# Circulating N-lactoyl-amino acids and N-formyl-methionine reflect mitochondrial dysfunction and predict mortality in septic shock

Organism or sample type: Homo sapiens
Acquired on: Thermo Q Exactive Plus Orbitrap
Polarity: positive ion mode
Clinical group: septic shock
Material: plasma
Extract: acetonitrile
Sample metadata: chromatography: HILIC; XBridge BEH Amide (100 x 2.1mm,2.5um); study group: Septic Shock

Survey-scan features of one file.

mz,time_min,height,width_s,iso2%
107.070,1.46,1.8e6,4,-
766.574,1.48,7.0e6,6,-
792.590,1.48,3.7e6,5,-
818.605,1.48,2.1e6,6,-
832.584,1.48,1.9e6,5,-
448.363,1.48,1.1e6,5,-
782.570,1.50,8.4e7,6,-
806.569,1.50,3.8e7,5,-
810.600,1.50,3.7e7,6,23
808.583,1.50,2.2e7,5,-
794.606,1.50,1.2e7,6,-
834.600,1.50,1.0e7,5,-
768.590,1.50,9.5e6,6,29
780.554,1.50,8.5e6,6,-
86.950,1.50,5.0e6,5,-
742.574,1.50,2.7e6,9,-
84.507,1.50,2.4e6,3,-
87.062,1.50,2.2e6,7,-
89.617,1.50,2.0e6,5,-
90.065,1.50,1.9e6,5,-
820.620,1.50,1.7e6,5,-
818.940,1.50,1.2e6,9,-
822.635,1.50,1.2e6,7,-
87.510,1.50,1.2e6,3,-
892.316,1.50,1.1e6,8,-
784.584,1.52,4.2e7,8,-
87.174,1.52,1.7e6,7,-
84.619,1.52,1.3e6,5,-
758.570,1.54,2.6e8,7,-
172.072,1.54,2.4e8,7,1
786.601,1.54,7.1e7,9,23
756.554,1.54,1.6e7,7,-
84.284,1.54,1.5e7,7,-
128.045,1.54,1.0e7,7,-
84.395,1.54,7.0e6,6,-
772.585,1.54,3.6e6,8,-
173.069,1.54,2.6e6,7,-
760.585,1.56,1.5e8,8,10
732.554,1.56,1.7e7,6,22
730.538,1.56,4.1e6,5,-
84.619,1.56,3.4e6,6,-
746.569,1.56,3.0e6,7,11
744.554,1.56,2.9e6,8,-
184.073,1.56,2.4e6,12,-
744.589,1.56,2.3e6,9,-
84.282,1.56,2.3e6,7,-
294.160,1.56,2.2e6,6,-
746.605,1.56,1.5e6,9,-
774.600,1.56,1.4e6,9,-
768.553,1.56,1.3e6,9,-
706.539,1.58,1.4e6,8,-
188.067,1.60,4.3e7,6,-
381.367,1.62,1.9e7,5,3
703.575,1.62,1.7e7,5,11
207.149,1.62,1.6e7,5,-
701.559,1.62,1.5e7,5,-
403.361,1.62,1.3e7,5,3
114.091,1.62,5.1e6,6,-
729.590,1.62,5.0e6,6,-
675.544,1.62,4.1e6,5,-
811.668,1.62,3.1e6,6,-
426.358,1.62,2.6e6,5,-
424.342,1.62,1.7e6,5,-
689.559,1.62,1.5e6,5,-
813.682,1.62,1.4e6,8,-
774.564,1.62,1.3e6,5,-
727.575,1.62,1.3e6,5,-
785.651,1.62,1.1e6,6,-
524.372,1.64,1.2e7,5,5
299.139,1.64,1.7e6,6,-
583.255,1.64,1.6e6,6,-
568.340,1.64,1.5e6,5,-
522.356,1.66,1.3e7,5,-
544.340,1.66,3.0e6,6,-
535.197,1.68,2.1e8,6,4
518.171,1.68,9.9e7,6,3
496.340,1.68,5.0e7,5,4
520.340,1.68,1.5e7,5,-
160.042,1.68,5.6e6,6,4
115.050,1.68,3.9e6,5,-
494.324,1.68,2.0e6,5,-
359.135,1.68,1.6e6,5,-
143.077,1.68,1.3e6,5,-
132.044,1.68,1.3e6,5,-
482.324,1.68,1.2e6,5,-
502.292,1.68,1.1e6,3,-
577.226,1.70,2.6e6,39,5
426.306,1.70,2.1e6,5,-
376.096,1.70,1.6e6,6,-
529.400,1.70,1.3e6,5,-
382.280,1.70,1.2e6,5,-
470.332,1.70,1.1e6,5,-
478.293,1.70,1.1e6,5,-
177.102,1.81,1.9e7,9,-
179.118,1.81,5.0e6,9,-
100.076,1.81,2.8e6,9,-
122.096,1.81,1.5e6,8,-
381.367,1.83,3.7e6,7,-
338.052,1.83,3.4e6,11,14
576.223,1.87,8.9e6,39,-
